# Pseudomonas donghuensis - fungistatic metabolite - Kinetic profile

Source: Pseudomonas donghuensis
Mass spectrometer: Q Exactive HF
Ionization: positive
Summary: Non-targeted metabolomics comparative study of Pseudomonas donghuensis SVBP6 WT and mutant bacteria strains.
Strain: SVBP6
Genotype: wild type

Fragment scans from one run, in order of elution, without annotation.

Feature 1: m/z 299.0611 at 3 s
-----
73.0472;12
75.0442;4
91.0578;21
93.1114;3
133.1191;4
147.8692;4
153.0993;3
222.1941;4
227.0400;7
268.9960;30
283.0512;17
285.0277;100
299.0597;12
-----

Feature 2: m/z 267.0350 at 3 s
-----
59.0548;8
66.0626;7
73.0473;68
91.0577;100
170.8001;8
227.0220;18
229.0015;25
252.9834;23
267.0312;8
-----

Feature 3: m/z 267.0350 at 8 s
-----
73.0474;64
91.0579;100
162.1922;8
202.8034;7
221.2217;28
227.0221;11
229.0012;32
252.9828;25
265.0191;12
267.0324;13
-----

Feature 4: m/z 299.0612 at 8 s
-----
73.0474;13
75.0448;4
91.0578;27
93.0549;4
131.1180;4
223.0248;6
225.0432;7
227.0401;9
267.0175;8
268.9959;41
283.0502;16
284.0284;4
285.0276;100
299.0630;6
-----

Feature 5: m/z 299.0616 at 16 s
-----
91.0576;12
204.8589;5
223.0319;19
261.1180;7
268.9955;18
281.0526;8
283.0255;11
285.0286;56
299.0614;100
-----

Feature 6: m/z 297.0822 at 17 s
-----
57.0705;7
73.0472;16
83.0860;5
91.0579;25
95.0856;6
109.1007;4
122.0708;7
223.0110;12
225.0425;12
265.0209;7
266.9988;36
281.0511;14
283.0302;100
285.0456;5
-----

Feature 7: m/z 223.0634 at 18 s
-----
56.9654;19
73.0474;6
91.0579;11
93.0543;3
98.9754;4
100.9911;5
112.9909;3
131.0015;31
149.0121;100
167.0224;28
172.0280;4
207.0318;6
209.0116;7
223.0672;22
-----

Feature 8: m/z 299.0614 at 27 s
-----
56.9051;5
91.0576;10
103.9363;5
136.0617;39
136.1463;5
137.0647;21
221.2101;14
227.0392;10
244.9504;6
268.9974;9
283.0293;15
285.0293;28
299.0613;100
-----

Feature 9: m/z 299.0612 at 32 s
-----
61.0109;6
73.0471;4
91.0576;14
121.8859;4
136.0614;41
137.0663;28
198.2201;5
221.2155;7
235.8704;4
268.9966;8
281.0498;7
283.0289;19
285.0287;35
299.0615;100
-----

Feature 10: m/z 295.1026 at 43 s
-----
73.0473;18
91.0577;27
223.0301;5
225.0426;12
265.0215;4
266.9990;33
271.0742;2
281.0509;17
283.0298;100
287.0654;2
-----

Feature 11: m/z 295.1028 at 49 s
-----
73.0473;15
91.0577;25
223.0385;4
225.0424;14
265.0198;5
266.9988;33
268.9780;3
271.0709;2
281.0496;18
283.0300;100
-----

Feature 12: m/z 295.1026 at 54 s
-----
73.0473;16
91.0576;26
225.0426;16
265.0191;6
266.9985;41
271.0737;2
281.0503;19
283.0300;100
-----

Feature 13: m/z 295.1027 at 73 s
-----
73.0473;18
91.0577;29
114.0735;2
223.0285;2
225.0421;10
265.0203;7
266.9986;35
281.0507;18
283.0302;100
-----

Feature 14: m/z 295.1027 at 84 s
-----
73.0473;16
91.0577;27
223.1347;4
225.0419;11
229.0000;2
265.0200;7
266.9988;35
281.0500;18
283.0300;100
-----

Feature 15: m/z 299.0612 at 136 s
-----
73.0470;6
91.0576;15
221.1964;7
221.2202;16
257.0989;7
268.9959;10
283.0300;14
285.0278;38
299.0610;100
-----

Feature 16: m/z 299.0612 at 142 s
-----
78.0162;6
91.0578;8
161.9497;5
223.8185;5
268.9949;14
270.8235;5
283.0291;16
285.0273;27
299.0612;100
-----

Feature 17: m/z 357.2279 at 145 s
-----
57.0705;12
73.0473;4
74.0969;100
86.8642;3
91.0577;17
130.0649;5
179.1174;3
189.0828;3
190.1475;3
255.2813;3
287.0049;5
-----

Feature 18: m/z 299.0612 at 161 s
-----
74.0968;8
91.0575;12
161.1778;6
176.9372;6
202.8524;6
221.1988;11
221.2260;7
223.0125;6
241.9950;6
268.9973;11
283.0302;19
285.0284;30
299.0615;100
-----

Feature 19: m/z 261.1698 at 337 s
-----
151.0244;20
155.0180;21
169.0345;92
171.0136;68
183.0500;22
195.0866;31
197.0659;100
199.0449;46
209.1022;20
223.1179;46
225.0970;92
227.0765;29
251.1492;60
253.1285;41
-----

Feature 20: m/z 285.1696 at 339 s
-----
137.0088;2
153.0032;12
155.0189;20
171.0138;100
194.0300;2
219.0870;2
221.1022;5
237.0971;19
-----

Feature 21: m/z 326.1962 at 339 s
-----
57.0708;5
153.0037;13
155.0190;14
171.0137;100
219.0877;6
221.1030;14
223.0489;17
237.0970;32
300.1369;6
303.1813;12
-----

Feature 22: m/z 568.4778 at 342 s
-----
57.0706;12
74.0969;100
89.0602;5
199.9584;5
218.9576;20
303.3418;5
372.9583;4
-----

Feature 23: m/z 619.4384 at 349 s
-----
72.9998;5
74.0969;13
303.3339;7
619.4377;100
-----

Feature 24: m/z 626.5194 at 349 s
-----
57.0705;9
74.0970;100
89.0601;4
123.9398;3
265.7334;3
303.3240;7
-----

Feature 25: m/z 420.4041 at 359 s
-----
57.0704;12
71.0859;11
74.0969;100
149.0227;10
222.0776;10
301.8510;4
398.4858;4
-----

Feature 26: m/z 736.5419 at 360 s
-----
57.0706;12
61.0321;5
74.0969;100
103.9236;6
219.7469;30
238.9690;5
303.3190;7
353.1878;6
495.2602;10
-----

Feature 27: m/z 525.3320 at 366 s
-----
59.0609;100
72.0118;5
74.0969;6
96.0519;5
142.9124;7
204.7874;7
218.9783;16
219.0055;24
233.0222;7
251.8543;7
279.8259;6
303.3303;7
-----

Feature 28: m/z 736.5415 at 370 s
-----
57.0706;14
74.0969;100
303.3435;3
383.1386;5
439.1989;6
495.2652;15
551.3264;6
607.3903;4
-----

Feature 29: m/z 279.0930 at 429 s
-----
52.0505;2
73.0889;2
98.0731;2
121.1266;2
201.0469;11
219.0570;38
270.8956;2
279.0933;100
-----

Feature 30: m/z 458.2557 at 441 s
-----
74.0969;100
155.9122;6
223.0767;7
303.3370;10
311.0310;5
-----

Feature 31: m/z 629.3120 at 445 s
-----
74.0969;100
223.0701;5
223.0929;5
259.1681;12
303.3201;4
-----

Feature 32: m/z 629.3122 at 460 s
-----
74.0969;100
259.1685;11
303.3123;8
552.6983;4
-----

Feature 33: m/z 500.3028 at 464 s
-----
74.0970;100
133.8629;6
142.1888;6
146.8457;7
205.9076;6
219.0233;8
219.0655;11
223.0788;10
234.0002;6
303.3270;6
-----

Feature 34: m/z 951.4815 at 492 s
-----
74.0970;100
189.7938;3
223.0808;6
259.1680;24
287.1984;12
701.3976;4
-----

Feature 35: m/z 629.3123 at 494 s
-----
59.0734;4
74.0970;100
259.1684;14
303.3090;3
303.3422;5
-----

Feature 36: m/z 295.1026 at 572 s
-----
73.0473;17
91.0577;26
225.0429;12
265.0203;5
266.9988;34
268.9776;3
281.0499;19
283.0302;100
-----

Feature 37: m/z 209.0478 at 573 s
-----
50.0704;10
125.9398;10
171.8733;10
185.9272;31
203.9381;100
209.0460;21
-----

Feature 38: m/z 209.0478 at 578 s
-----
86.0213;10
143.9642;14
169.8618;10
185.9271;22
203.9383;100
209.0472;23
-----

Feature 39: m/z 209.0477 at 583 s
-----
149.9692;12
185.9282;26
203.9383;100
209.0472;26
-----

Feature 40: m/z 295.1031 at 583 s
-----
73.0473;15
91.0577;27
221.2631;3
225.0426;12
227.0211;2
265.0197;5
266.9987;35
281.0511;20
283.0302;100
285.0086;3
-----

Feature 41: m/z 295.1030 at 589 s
-----
73.0473;17
91.0578;26
221.2825;2
223.0707;2
225.0425;13
265.0200;6
266.9990;38
281.0509;19
283.0302;100
285.0107;2
-----
